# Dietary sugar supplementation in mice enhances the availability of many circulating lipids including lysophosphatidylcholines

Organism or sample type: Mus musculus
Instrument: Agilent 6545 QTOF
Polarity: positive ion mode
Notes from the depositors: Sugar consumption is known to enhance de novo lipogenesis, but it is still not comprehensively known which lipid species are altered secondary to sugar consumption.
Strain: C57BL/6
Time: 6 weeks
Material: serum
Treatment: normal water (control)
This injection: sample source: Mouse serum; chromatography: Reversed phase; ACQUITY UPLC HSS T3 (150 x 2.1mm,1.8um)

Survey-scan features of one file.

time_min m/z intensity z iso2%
4.22 292.3 5.3e2 - -
4.23 760.5 3.4e2 - -
4.23 848.5 2.9e2 - -
4.24 308.3 4.3e2 - -
4.24 704.9 4.3e2 - -
4.27 898.6 3.4e2 - -
4.29 546.4 1.5e3 1 -
4.29 232.2 7.8e2 - -
4.29 412.9 4.2e2 - -
4.30 748.8 1.2e3 - -
4.30 854.6 4.7e2 - -
4.31 786.8 2.3e2 - -
4.33 440.4 2.7e2 - -
4.35 302.3 3.4e2 - -
4.36 1342.7 3.4e2 - -
4.37 284.3 9.7e2 - -
4.37 543.4 2.6e2 - -
4.38 279.2 2.9e2 - -
4.39 810.6 6.3e2 1 -
4.39 892.5 3.9e2 - -
4.40 508.3 8.1e2 - -
4.41 529.4 9.7e2 - -
4.41 431.2 5.2e2 - -
4.41 327.1 4.5e2 - -
4.41 516.4 3.5e2 - -
4.43 515.4 8.2e2 - -
4.43 543.4 5.4e2 - -
4.43 716.4 3.5e2 - -
4.44 732.5 2.9e2 - -
4.45 456.2 4.1e2 - -
4.46 390.9 4.0e2 - -
4.46 1496.6 3.5e2 - -
4.47 688.5 6.5e2 - -
4.47 1166.7 4.1e2 - -
4.47 395.3 3.9e2 - -
4.47 516.4 3.7e2 - -
4.48 459.5 1.3e3 1 -
4.48 326.4 1.2e3 1 -
4.48 766.5 8.2e2 1 -
4.48 473.5 5.9e2 - -
4.48 588.8 4.5e2 - -
4.48 501.4 4.1e2 - -
4.48 354.3 1.3e3 1 -
4.49 337.3 5.6e2 - -
4.49 416.4 5.3e2 - -
4.49 530.4 4.2e2 - -
4.49 336.3 3.8e2 - -
4.50 394.3 1.5e3 - -
4.50 265.3 6.2e2 - -
4.52 330.3 1.3e3 1 -
4.53 286.3 4.8e2 - -
4.53 518.3 3.8e2 - -
4.53 595.4 3.6e2 - -
4.54 722.5 9.6e2 1 -
4.56 573.4 3.2e2 - -
4.57 644.5 1.0e3 1 -
4.57 568.3 4.4e2 - -
4.58 370.2 5.1e2 - -
4.58 572.4 2.7e2 - -
4.58 1496.6 2.6e2 - -
4.58 573.9 5.0e2 - -
4.58 990.7 3.2e2 - -
4.60 434.8 3.4e2 - -
4.61 250.1 6.9e2 - -
4.61 534.3 5.1e2 - -
4.62 370.2 9.6e2 - -
4.62 544.3 2.9e2 - -
4.63 562.3 1.5e3 - -
4.63 533.3 1.4e3 - -
4.63 678.5 1.3e3 1 -
4.63 551.3 4.1e2 - -
4.64 293.1 5.9e2 - -
4.64 672.3 4.4e2 - -
4.65 369.1 1.3e3 - -
4.65 456.2 4.1e2 - -
4.66 383.1 6.1e2 - -
4.66 601.5 5.6e2 - -
4.67 655.3 1.7e3 1 -
4.67 370.2 9.0e2 - -
4.67 563.3 6.9e2 - -
4.67 570.4 6.0e2 - -
4.68 600.5 1.5e3 - -
4.69 634.5 1.7e3 1 -
4.70 278.2 3.2e2 - -
4.70 814.8 2.9e2 - -
4.71 529.4 3.8e2 - -
4.72 279.3 7.8e2 - -
4.72 1496.6 3.0e2 - -
4.73 400.3 4.5e2 - -
4.73 990.7 3.5e2 - -
4.74 283.3 8.0e2 - -
4.76 521.3 3.5e2 - -
4.77 557.4 7.9e2 - -
4.77 454.3 8.4e2 - -
4.78 214.9 3.3e2 - -
4.80 501.4 3.1e2 - -
4.81 590.4 1.7e3 1 -
4.82 313.3 4.8e2 - -
4.82 996.6 4.3e2 - -
4.82 279.3 6.3e2 - -
4.82 588.8 3.9e2 - -
4.84 716.4 3.7e2 - -
4.84 1040.6 2.9e2 - -
4.86 327.2 4.3e2 - -
4.87 547.4 4.8e2 - -
4.87 425.2 3.5e2 - -
4.87 672.4 3.2e2 - -
4.87 814.8 2.7e2 - -
4.89 952.6 4.3e2 - -
4.89 936.6 2.8e2 - -
4.90 343.3 4.0e2 - -
4.90 390.9 3.8e2 - -
4.91 694.3 9.9e2 - -
4.91 892.2 3.5e2 - -
4.91 346.3 3.5e2 - -
4.91 1276.7 2.6e2 - -
4.92 546.4 1.4e3 - -
4.93 478.3 6.1e2 - -
4.94 953.6 3.4e2 - -
4.95 695.3 3.4e2 - -
4.97 502.4 1.2e3 1 -
4.98 1276.7 2.9e2 - -
5.00 469.4 6.6e2 - -
5.01 425.4 5.5e2 - -
5.01 908.6 5.1e2 - -
5.01 1166.7 3.0e2 - -
5.02 501.4 2.6e2 - -
5.03 284.3 5.4e2 - -
5.04 321.2 4.4e2 - -
5.04 239.1 4.2e2 - -
5.06 424.4 1.5e3 1 -
5.06 283.3 1.1e3 - -
5.06 458.3 7.8e2 - -
5.06 281.2 6.0e2 - -
5.06 864.5 4.4e2 - -
5.06 588.8 3.3e2 - -
5.07 528.4 3.9e2 - -
5.07 610.8 3.3e2 - -
5.08 286.3 5.3e2 - -
5.08 580.4 4.0e2 - -
5.08 195.1 3.6e2 - -
5.08 814.8 3.0e2 - -
5.09 425.4 3.5e2 - -
5.10 638.8 3.0e2 - -
5.11 865.5 2.7e2 - -
5.14 283.3 1.1e3 - -
5.15 688.5 3.4e2 - -
5.16 427.4 3.4e2 - -
5.16 588.8 3.1e2 - -
5.16 546.4 2.6e2 - -
5.16 380.3 7.1e2 - -
5.16 313.3 5.4e2 - -
5.17 363.3 3.9e2 - -
5.17 414.3 3.4e2 - -
5.18 820.5 4.9e2 - -
5.18 652.2 4.2e2 - -
5.19 455.3 1.5e3 1 -
5.19 312.3 8.1e2 - -
5.20 412.9 3.9e2 - -
5.21 426.4 9.5e2 - -
5.21 476.3 5.0e2 - -
5.21 936.6 2.7e2 - -
5.21 257.3 4.2e2 - -
5.21 521.3 3.0e2 - -
5.21 1342.7 3.0e2 - -
5.24 417.3 4.6e2 - -
5.24 776.5 3.7e2 - -
5.25 644.5 5.3e2 - -
5.27 588.8 4.0e2 - -
5.27 902.8 3.8e2 - -
5.27 390.9 2.9e2 - -
5.30 616.5 3.5e2 - -
5.31 936.6 3.1e2 - -
5.31 658.5 1.0e3 - -
5.31 299.3 4.4e2 - -
5.31 253.3 3.9e2 - -
5.31 263.2 3.0e2 - -
5.33 484.4 2.9e2 - -
5.34 702.5 6.7e2 - -
5.34 720.3 2.7e2 - -
5.36 600.5 7.0e2 - -
5.36 572.4 2.6e2 - -
5.37 544.3 5.5e2 - -
5.38 184.1 4.7e2 - -
5.38 659.5 4.4e2 - -
5.38 528.4 3.3e2 - -
5.39 390.9 2.7e2 - -
5.41 515.4 3.4e2 - -
5.42 293.3 1.3e3 - -
5.42 294.3 5.2e2 - -
5.42 484.4 3.5e2 - -
5.43 556.4 8.8e2 - -
5.44 892.5 3.8e2 - -
5.44 572.4 3.1e2 - -
5.45 614.5 1.5e3 1 -
5.45 748.8 9.4e2 - -
5.47 570.5 1.7e3 - -
5.47 748.8 1.0e3 - -
5.47 540.4 2.7e2 - -
5.48 610.8 3.5e2 - -
5.48 1342.7 2.7e2 - -
5.49 588.8 3.3e2 - -
5.55 328.4 1.1e3 - -
5.55 512.4 8.6e2 - -
5.55 279.3 4.3e2 - -
5.57 283.3 1.0e3 - -
5.57 571.5 6.4e2 - -
5.57 434.8 3.1e2 - -
5.59 1166.7 3.7e2 - -
5.59 616.5 2.9e2 - -
5.60 263.2 3.7e2 - -
5.60 360.4 4.8e2 - -
5.60 515.4 3.8e2 - -
5.60 513.4 3.7e2 - -
5.60 528.4 3.2e2 - -
5.61 600.5 3.2e2 - -
5.61 672.4 3.0e2 - -
5.62 299.3 5.0e2 - -
5.62 588.8 3.5e2 - -
5.63 848.5 5.7e2 - -
5.64 322.2 4.4e2 - -
5.65 480.3 1.0e3 1 -
5.65 748.8 8.4e2 - -
5.65 572.4 3.2e2 - -
5.66 770.8 1.1e3 - -
5.66 1298.7 3.6e2 - -
5.66 1342.7 3.0e2 - -
5.66 469.4 2.8e2 - -
5.67 283.3 1.4e3 - -
5.68 748.8 9.6e2 - -
5.68 527.4 8.3e2 - -
5.68 480.3 3.2e2 - -
5.69 468.4 8.7e2 - -
5.69 556.4 5.1e2 - -
5.70 515.4 3.0e2 - -
5.73 283.3 1.2e3 - -
5.74 510.4 6.9e2 - -
5.75 760.5 5.2e2 - -
5.75 439.4 5.1e2 - -
5.75 716.4 4.8e2 - -
5.75 501.4 3.0e2 - -
5.76 804.5 5.5e2 - -
5.77 465.4 3.5e2 - -
5.78 283.3 1.2e3 - -
5.78 748.8 1.1e3 - -
5.78 336.3 8.6e2 - -
5.78 864.5 3.4e2 - -
5.79 424.4 7.1e2 - -
5.79 286.3 6.6e2 - -
5.79 936.6 2.7e2 - -
5.81 548.4 7.8e2 - -
5.81 299.3 4.3e2 - -
5.81 294.3 2.8e2 - -
5.82 283.3 1.3e3 - -
5.82 281.2 1.1e3 - -
5.82 315.2 6.2e2 - -
5.82 484.4 3.1e2 - -
5.82 1342.7 2.6e2 - -
5.83 412.9 3.6e2 - -
5.84 293.3 1.2e3 - -
5.84 549.4 3.4e2 - -
5.86 512.4 5.8e2 - -
5.87 482.4 1.6e3 - -
5.87 616.5 3.6e2 - -
5.87 1298.7 3.1e2 - -
5.87 786.8 2.3e2 - -
5.88 438.4 1.6e3 - -
5.88 283.3 1.4e3 - -
5.88 610.8 2.4e2 - -
5.89 314.3 4.2e2 - -
5.94 338.4 5.1e2 - -
5.95 283.3 1.1e3 - -
5.97 468.4 6.7e2 - -
5.97 1298.7 3.4e2 - -
5.98 464.4 4.2e2 - -
5.98 501.4 2.7e2 - -
5.98 421.4 5.5e2 - -
5.98 588.8 3.5e2 - -
5.98 660.5 2.9e2 - -
5.98 214.9 2.8e2 - -
5.99 394.4 9.1e2 - -
5.99 511.4 5.9e2 - -
5.99 257.3 3.4e2 - -
6.00 528.4 4.0e2 - -
6.00 908.6 3.9e2 - -
6.00 610.8 3.6e2 - -
6.00 672.4 3.0e2 - -
6.01 283.3 1.2e3 - -
6.01 462.8 3.3e2 - -
6.03 510.4 1.7e3 - -
6.03 892.5 3.6e2 - -
6.03 496.3 2.9e2 - -
6.03 748.8 8.7e2 - -
6.03 329.4 3.7e2 - -
6.03 281.3 3.5e2 - -
6.03 864.5 3.2e2 - -
6.04 484.4 3.4e2 - -
6.04 1078.8 2.4e2 - -
6.05 438.4 1.4e3 - -
6.05 424.4 7.2e2 - -
6.06 328.4 1.2e3 - -
6.06 434.8 3.1e2 - -
6.07 333.3 4.5e2 - -
6.07 350.3 3.2e2 - -
6.08 1166.7 4.4e2 - -
6.08 936.6 3.0e2 - -
6.08 310.3 1.2e3 1 -
6.08 321.2 7.0e2 - -
6.09 283.3 1.1e3 - -
6.09 572.4 2.9e2 - -
6.15 257.3 3.4e2 - -
6.18 528.4 4.0e2 - -
6.19 702.5 4.0e2 - -
6.19 1320.7 3.6e2 - -
6.19 572.4 2.9e2 - -
6.19 820.5 2.8e2 - -
6.20 398.4 4.3e2 - -
6.20 363.3 2.9e2 - -
6.20 350.3 2.9e2 - -
6.22 376.3 1.2e3 - -
6.22 380.3 4.9e2 - -
6.22 214.9 3.0e2 - -
6.23 748.8 9.0e2 - -
6.23 455.5 5.0e2 - -
6.23 377.3 6.7e2 - -
6.23 390.9 2.8e2 - -
6.24 441.4 1.0e3 1 -
6.24 220.2 3.5e2 - -
6.25 404.4 3.1e2 - -
6.27 298.3 4.7e2 - -
6.27 515.4 4.2e2 - -
6.28 508.4 3.2e2 - -
6.29 319.3 4.3e2 - -
6.29 214.9 2.9e2 - -
6.30 440.4 4.0e2 - -
6.31 658.5 7.3e2 - -
6.31 358.4 6.1e2 - -
6.32 484.4 3.0e2 - -
6.33 310.3 3.7e2 - -
6.35 264.9 3.2e2 - -
6.36 506.2 6.6e2 - -
6.37 511.2 5.7e2 - -
6.37 489.2 1.1e3 - -
6.37 321.2 6.3e2 - -
6.37 281.3 2.8e2 - -
6.38 430.4 7.1e2 - -
6.39 614.5 9.5e2 - -
6.39 588.8 3.2e2 - -
6.39 864.5 3.1e2 - -
6.40 433.2 1.8e3 - -
6.40 275.3 3.2e2 - -
6.42 412.9 3.8e2 - -
6.42 615.5 3.5e2 - -
6.42 484.4 3.0e2 - -
6.43 1298.7 3.8e2 - -
6.43 307.3 3.2e2 - -
6.48 440.4 5.7e2 - -
6.49 396.4 3.7e2 - -
6.50 257.3 3.8e2 - -
6.50 454.4 3.4e2 - -
6.52 374.3 9.9e2 - -
6.52 748.8 9.4e2 - -
6.52 616.5 2.8e2 - -
6.53 453.4 9.9e2 - -
6.53 335.3 6.1e2 - -
6.53 572.4 3.0e2 - -
6.54 237.0 3.2e2 - -
6.55 1342.7 3.0e2 - -
6.55 564.6 2.6e2 - -
6.55 952.6 2.5e2 - -
6.56 283.3 1.7e3 - -
6.56 382.4 4.0e2 - -
6.56 434.8 3.5e2 - -
6.57 570.5 1.0e3 1 -
6.57 908.6 3.9e2 - -
6.57 486.3 4.0e2 - -
6.57 864.5 3.4e2 - -
6.58 1166.7 3.6e2 - -
6.58 672.4 3.4e2 - -
6.59 748.8 9.8e2 - -
6.59 528.9 4.6e2 - -
6.59 264.9 3.3e2 - -
6.60 515.4 2.8e2 - -
6.61 214.9 2.8e2 - -
6.64 1012.7 2.2e2 - -
6.65 526.4 1.1e3 - -
6.65 820.5 4.1e2 - -
6.65 572.4 3.8e2 - -
6.65 660.6 2.5e2 - -
6.66 281.3 3.0e2 - -
6.66 892.5 4.1e2 - -
6.67 390.9 3.4e2 - -
6.68 526.4 1.1e3 1 -
6.70 184.1 3.5e2 - -
6.70 776.5 2.7e2 - -
6.71 528.4 4.7e2 - -
6.71 369.4 4.4e2 - -
6.71 968.8 6.8e2 - -
6.71 264.9 2.7e2 - -
6.72 374.3 3.9e2 - -
